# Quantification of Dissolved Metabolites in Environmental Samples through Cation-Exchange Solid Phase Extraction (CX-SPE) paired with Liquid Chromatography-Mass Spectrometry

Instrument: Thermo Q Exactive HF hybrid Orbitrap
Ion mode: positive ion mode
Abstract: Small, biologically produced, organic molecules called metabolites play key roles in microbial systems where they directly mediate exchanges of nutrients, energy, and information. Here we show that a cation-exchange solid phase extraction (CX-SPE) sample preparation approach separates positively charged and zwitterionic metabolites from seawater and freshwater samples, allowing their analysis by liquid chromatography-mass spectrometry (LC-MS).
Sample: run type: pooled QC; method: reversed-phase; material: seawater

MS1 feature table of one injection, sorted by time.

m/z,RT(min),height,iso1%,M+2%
149.035,3.17,8.3e4,-,-
292.100,3.18,1.1e5,-,-
467.247,3.19,5.9e4,-,-
99.014,3.19,7.5e4,-,-
120.056,3.21,6.2e4,-,-
214.253,3.22,6.3e4,-,-
136.076,3.22,1.0e5,-,-
129.128,3.22,5.5e4,-,-
213.924,3.23,8.5e4,-,-
130.123,3.23,2.1e5,-,-
213.281,3.24,1.1e5,-,-
214.902,3.24,1.0e5,-,-
214.069,3.25,1.7e5,12,-
214.902,3.28,6.9e4,-,-
213.281,3.28,6.7e4,-,-
168.138,3.28,5.7e4,-,-
99.014,3.29,7.6e4,-,-
139.092,3.29,6.5e4,-,-
202.086,3.29,7.1e4,-,-
136.103,3.33,4.4e5,11,-
157.047,3.33,2.9e5,8,-
213.924,3.34,7.6e4,-,-
152.099,3.34,1.1e5,-,-
138.091,3.35,4.6e5,-,-
99.014,3.35,7.1e4,-,-
188.563,3.35,2.5e5,11,-
134.090,3.35,1.7e5,-,-
138.055,3.36,1.1e5,-,-
213.282,3.36,8.9e4,-,-
214.902,3.36,8.6e4,-,-
226.180,3.38,7.4e4,-,-
99.014,3.40,8.6e4,-,-
271.152,3.40,6.4e4,-,-
301.137,3.40,5.9e4,-,-
142.123,3.41,3.8e5,10,-
111.021,3.41,2.3e5,-,-
130.065,3.41,1.1e5,-,-
214.902,3.44,6.1e4,-,-
190.050,3.45,5.5e4,-,-
267.207,3.46,7.0e4,-,-
214.902,3.47,8.1e4,-,-
181.034,3.47,7.1e4,-,-
188.563,3.51,2.9e5,-,-
125.096,3.52,9.4e4,-,-
163.039,3.53,1.4e5,-,-
143.107,3.53,1.1e5,-,-
135.044,3.53,1.6e5,-,-
273.167,3.54,4.1e5,12,-
251.185,3.54,3.6e5,15,-
296.243,3.54,8.4e4,-,-
265.191,3.55,8.6e4,-,-
223.036,3.55,5.7e4,-,-
148.052,3.56,7.9e4,-,-
254.070,3.56,6.2e4,-,-
179.037,3.56,2.1e5,-,-
231.051,3.56,1.4e5,36,-
175.097,3.56,7.4e4,-,-
99.014,3.56,7.2e4,-,-
208.036,3.56,6.6e4,-,-
183.988,3.56,5.9e4,-,-
210.538,3.57,1.7e5,32,-
219.543,3.57,1.4e5,33,-
243.044,3.57,1.1e5,-,-
157.086,3.57,7.9e4,-,-
338.025,3.57,5.9e4,-,-
157.134,3.57,2.4e5,12,-
459.526,3.57,6.3e4,-,-
91.028,3.58,1.5e5,-,-
214.902,3.58,7.6e4,-,-
418.051,3.58,1.8e5,-,-
179.064,3.59,4.3e5,11,5
439.563,3.62,1.8e5,34,-
316.064,3.62,8.6e4,-,-
188.563,3.63,2.9e5,14,-
460.312,3.63,1.5e5,24,-
415.254,3.63,1.4e5,24,-
437.236,3.63,3.9e5,18,-
113.060,3.64,2.0e5,-,-
241.105,3.64,1.7e5,-,-
226.180,3.64,1.0e5,-,-
219.123,3.64,7.4e4,-,-
264.181,3.64,1.1e5,-,-
162.091,3.64,8.0e4,-,-
236.149,3.64,7.9e4,-,-
115.958,3.69,9.6e4,-,-
99.014,3.69,6.0e4,-,-
446.260,3.69,1.8e5,21,-
188.563,3.70,2.7e5,-,-
214.902,3.70,7.7e4,-,-
99.014,3.71,6.6e4,-,-
234.134,3.72,3.9e5,12,-
141.037,3.72,7.5e4,-,-
173.081,3.72,3.4e5,9,-
155.070,3.72,8.5e4,-,-
111.044,3.72,6.5e4,-,-
188.563,3.73,2.7e5,-,-
263.168,3.73,8.1e4,-,-
446.552,3.74,1.2e5,-,-
438.555,3.74,1.3e5,29,-
102.533,3.75,1.2e5,-,-
124.076,3.75,7.1e4,-,-
214.902,3.75,6.0e4,-,-
99.014,3.76,6.9e4,-,-
168.138,3.77,3.3e5,11,-
188.563,3.78,2.6e5,12,-
177.040,3.79,9.9e4,-,-
268.104,3.79,7.5e4,-,-
99.014,3.79,7.4e4,-,-
188.563,3.80,2.8e5,-,-
167.086,3.82,1.3e5,-,-
102.533,3.83,1.3e5,-,-
213.092,3.83,1.1e5,-,-
195.081,3.83,9.0e4,-,-
316.064,3.83,8.3e4,-,-
151.092,3.83,6.7e4,-,-
506.318,3.84,1.6e5,32,-
511.273,3.85,7.0e4,-,-
191.128,3.86,2.4e5,-,-
236.113,3.86,1.6e5,-,-
322.051,3.86,1.5e5,-,-
159.065,3.86,8.7e4,-,-
231.051,3.86,5.8e4,-,-
264.144,3.86,5.5e4,-,-
205.060,3.86,2.2e5,-,-
101.060,3.86,1.7e5,-,-
213.110,3.86,1.5e5,-,-
236.186,3.86,1.4e5,-,-
102.533,3.86,1.3e5,-,-
208.154,3.86,6.9e4,-,-
228.136,3.87,3.2e5,9,-
188.563,3.87,2.8e5,-,-
172.133,3.87,2.1e5,-,-
127.016,3.87,2.1e5,-,-
223.046,3.87,1.5e5,-,-
162.055,3.87,1.1e5,-,-
140.011,3.87,1.1e5,-,-
170.118,3.89,3.1e5,12,-
188.128,3.89,2.0e5,-,-
142.123,3.89,1.4e5,-,-
167.107,3.89,1.2e5,-,-
213.282,3.89,8.6e4,-,-
214.902,3.89,8.5e4,-,-
233.186,3.89,8.1e4,-,-
210.110,3.89,6.4e4,-,-
217.191,3.89,6.6e4,-,-
124.112,3.89,5.6e4,-,-
151.080,3.90,9.6e4,-,-
109.102,3.90,1.2e5,-,-
141.037,3.91,8.6e4,-,-
99.014,3.92,8.1e4,-,-
237.149,3.97,2.1e5,17,-
102.533,3.97,1.5e5,-,-
224.186,3.97,1.3e5,-,-
190.050,3.97,7.6e4,-,-
207.159,3.97,3.6e5,10,-
252.217,3.97,2.1e5,12,-
229.141,3.97,1.9e5,12,-
314.085,3.97,6.5e4,-,-
200.165,3.98,8.0e4,-,-
99.014,3.99,6.4e4,-,-
102.533,4.00,1.6e5,-,-
226.180,4.00,1.6e5,17,-
139.112,4.02,9.2e4,-,-
183.102,4.02,6.3e4,-,-
223.046,4.06,1.7e5,-,-
92.523,4.06,9.3e4,-,-
235.154,4.11,9.3e4,-,-
188.563,4.12,3.4e5,-,-
257.136,4.12,1.4e5,-,-
213.281,4.12,6.9e4,-,-
214.902,4.12,6.6e4,-,-
280.212,4.12,8.0e4,-,-
194.118,4.13,1.9e5,-,-
225.160,4.13,5.7e4,-,-
481.262,4.14,3.3e5,24,-
459.280,4.14,1.5e5,21,-
504.338,4.14,1.3e5,26,-
204.102,4.16,6.9e4,-,-
151.112,4.17,7.7e4,-,-
174.995,4.18,9.3e4,-,-
169.122,4.19,7.9e4,-,-
313.049,4.19,6.4e4,-,-
490.286,4.20,1.5e5,24,-
206.118,4.20,6.4e4,-,-
102.533,4.21,2.0e5,-,-
214.069,4.21,1.1e5,-,-
130.123,4.22,2.0e5,-,-
252.080,4.23,1.9e5,-,-
231.567,4.23,1.1e5,-,-
382.150,4.23,7.3e4,-,-
424.557,4.24,3.9e5,28,-
153.055,4.24,2.0e5,-,-
550.344,4.25,1.9e5,30,-
555.299,4.26,6.3e4,-,-
183.186,4.28,6.8e4,-,-
185.117,4.28,5.5e4,-,-
153.127,4.28,5.5e4,-,-
162.091,4.29,9.3e4,-,-
226.180,4.29,9.0e4,-,-
149.060,4.29,8.1e4,-,-
188.563,4.30,3.7e5,-,-
182.154,4.31,4.9e5,11,-
103.956,4.31,7.1e4,-,-
121.966,4.32,1.7e5,-,-
123.965,4.32,7.4e4,-,-
135.097,4.32,8.6e4,-,-
169.134,4.34,5.6e4,-,-
155.107,4.35,8.3e4,-,-
102.533,4.35,1.9e5,-,-
205.097,4.35,6.1e4,-,-
207.088,4.36,1.6e5,-,-
214.070,4.37,1.1e5,-,-
102.028,4.37,5.9e4,-,-
206.082,4.37,1.2e5,-,-
224.128,4.38,8.6e4,-,-
168.138,4.41,1.2e5,-,-
188.563,4.42,4.2e5,-,-
167.549,4.42,2.1e5,-,-
102.533,4.42,2.2e5,-,-
152.054,4.42,6.4e4,-,-
99.014,4.43,6.2e4,-,-
102.533,4.44,2.0e5,-,-
159.117,4.45,9.6e4,-,-
328.100,4.46,3.0e5,18,-
206.118,4.46,7.5e4,-,-
105.034,4.46,6.3e4,-,-
125.096,4.47,7.3e4,-,-
143.107,4.47,6.1e4,-,-
141.051,4.48,2.2e5,-,-
102.533,4.49,2.3e5,-,-
525.289,4.50,2.7e5,23,-
503.307,4.50,1.3e5,23,-
548.365,4.50,9.3e4,-,-
351.077,4.50,6.9e4,-,-
381.138,4.50,7.0e4,-,-
232.170,4.51,5.8e4,-,-
370.075,4.52,1.2e5,-,-
183.989,4.52,5.5e4,-,-
115.076,4.53,5.5e4,-,-
111.021,4.53,3.6e5,-,-
155.107,4.54,1.2e5,-,-
109.102,4.54,1.9e5,-,-
146.060,4.55,1.4e5,-,-
236.222,4.55,8.1e4,-,-
153.110,4.55,6.2e4,-,-
594.370,4.55,1.1e5,24,-
213.146,4.55,7.1e4,-,-
188.563,4.56,3.8e5,13,-
534.313,4.56,9.5e4,28,-
214.110,4.56,1.1e5,-,-
183.988,4.59,5.7e4,-,-
212.074,4.59,2.6e5,-,-
170.027,4.59,2.3e5,-,-
230.085,4.60,4.5e5,11,-
275.142,4.60,2.5e5,11,-
252.067,4.60,1.2e5,-,-
175.546,4.60,6.3e4,-,-
102.533,4.61,2.6e5,-,-
340.260,4.61,1.4e5,20,-
184.133,4.62,6.9e4,-,-
139.112,4.63,9.9e4,-,-
190.050,4.63,8.4e4,-,-
157.122,4.64,8.7e4,-,-
188.563,4.65,4.0e5,-,-
180.102,4.66,7.1e4,-,-
244.100,4.66,1.2e5,-,-
182.129,4.66,9.5e4,-,-
150.091,4.66,7.6e4,-,-
161.060,4.67,7.9e4,-,-
194.118,4.67,2.2e5,13,-
183.989,4.67,5.7e4,-,-
210.058,4.68,2.1e5,-,-
163.039,4.68,7.5e4,-,-
242.175,4.70,6.4e4,-,-
430.558,4.70,3.4e5,28,-
197.117,4.70,2.3e5,13,-
134.071,4.70,7.7e4,-,-
199.988,4.72,4.1e5,7,-
149.060,4.72,9.8e4,-,-
121.029,4.72,8.3e4,-,-
164.060,4.72,6.3e4,-,-
109.102,4.73,1.8e5,-,-
287.197,4.73,7.4e4,-,-
173.117,4.73,7.4e4,-,-
155.107,4.73,1.1e5,-,-
102.533,4.74,2.5e5,-,-
198.055,4.74,7.6e4,-,-
213.924,4.74,6.1e4,-,-
190.050,4.76,2.4e5,11,-
130.065,4.76,6.7e4,-,-
148.076,4.76,9.6e4,-,-
119.090,4.76,8.2e4,-,-
564.360,4.77,4.6e5,24,-
547.333,4.77,5.6e4,-,-
569.315,4.78,1.4e5,32,-
216.159,4.78,1.2e5,-,-
91.055,4.79,2.4e5,-,-
107.086,4.79,9.1e4,-,-
157.122,4.79,5.9e4,-,-
161.060,4.79,9.5e4,-,-
183.989,4.79,5.8e4,-,-
134.071,4.80,5.8e4,-,-
102.028,4.81,5.8e4,-,-
342.080,4.81,6.7e4,-,-
188.563,4.82,3.9e5,-,-
102.533,4.83,2.8e5,-,-
214.050,4.84,6.1e4,-,-
134.090,4.86,2.8e5,-,-
190.050,4.86,1.2e5,-,-
279.207,4.89,7.4e4,-,-
143.066,4.89,5.8e4,-,-
188.563,4.89,4.3e5,-,-
140.107,4.89,1.8e5,-,-
163.579,4.89,8.4e4,-,-
214.902,4.89,6.1e4,-,-
265.055,4.90,3.7e5,15,-
306.081,4.90,3.2e5,10,-
160.060,4.90,2.2e5,15,-
122.089,4.90,1.9e5,-,-
151.556,4.90,1.5e5,-,-
301.102,4.90,1.5e5,-,-
139.547,4.90,1.4e5,-,-
237.083,4.90,9.6e4,-,-
390.034,4.90,7.6e4,-,-
342.129,4.90,5.9e4,-,-
148.552,4.90,5.9e4,-,-
151.092,4.90,2.2e5,13,-
296.052,4.90,1.1e5,-,-
137.112,4.90,5.7e4,-,-
172.146,4.91,2.1e5,-,-
172.069,4.91,1.1e5,-,-
150.552,4.91,9.8e4,-,-
223.035,4.91,6.8e4,-,-
102.028,4.91,6.3e4,-,-
166.592,4.91,5.5e4,-,-
193.131,4.91,4.1e5,-,-
177.055,4.91,2.1e5,-,-
234.158,4.91,1.1e5,-,-
480.258,4.93,6.5e4,-,-
174.538,4.93,1.1e5,-,-
250.051,4.94,2.2e5,-,-
141.107,4.94,1.1e5,-,-
245.096,4.94,8.0e4,-,-
195.052,4.94,5.8e4,-,-
273.127,4.94,3.8e5,14,-
111.021,4.94,3.7e5,-,-
183.989,4.94,6.6e4,-,-
153.091,4.95,1.8e5,-,-
149.060,4.99,9.7e4,-,-
223.035,4.99,5.5e4,-,-
240.196,5.00,5.5e4,-,-
608.386,5.01,1.2e5,27,-
326.254,5.02,1.2e5,-,-
102.533,5.03,2.6e5,-,-
309.227,5.03,2.6e5,19,-
354.285,5.05,7.3e4,-,-
331.209,5.05,3.1e5,-,-
288.160,5.06,8.6e4,-,-
102.028,5.06,7.4e4,-,-
149.023,5.09,3.6e5,8,-
230.085,5.09,1.5e5,-,-
155.060,5.11,2.8e5,17,-
175.573,5.11,2.1e5,-,-
189.112,5.11,2.0e5,-,-
221.060,5.11,1.8e5,13,-
183.988,5.11,6.4e4,-,-
268.086,5.12,2.1e5,12,-
171.102,5.12,1.7e5,-,-
309.112,5.12,1.4e5,-,-
162.091,5.12,1.3e5,-,-
125.096,5.12,1.1e5,-,-
102.533,5.12,3.0e5,-,-
152.017,5.12,1.8e5,-,-
155.053,5.13,1.7e5,-,-
213.160,5.13,3.6e5,12,-
144.138,5.14,4.0e5,8,-
188.564,5.14,4.5e5,-,-
150.091,5.16,1.5e5,-,-
212.165,5.16,8.5e4,-,-
210.205,5.17,1.8e5,-,-
328.100,5.17,2.1e5,25,-
164.107,5.17,7.1e4,-,-
216.096,5.19,1.5e5,-,-
147.044,5.19,5.8e4,-,-
452.571,5.20,8.4e4,-,-
161.565,5.22,8.4e4,-,-
524.284,5.22,5.5e4,-,-
161.096,5.22,4.4e5,11,-
202.037,5.23,5.9e4,-,-
102.533,5.24,3.2e5,-,-
183.989,5.25,5.9e4,-,-
179.107,5.25,3.2e5,10,-
211.079,5.26,1.5e5,-,-
350.082,5.26,8.8e4,-,-
111.541,5.27,2.0e5,-,-
184.133,5.28,9.6e4,-,-
240.196,5.28,9.0e4,-,-
288.196,5.28,7.5e4,-,-
316.155,5.29,8.8e4,-,-
202.144,5.29,6.0e4,-,-
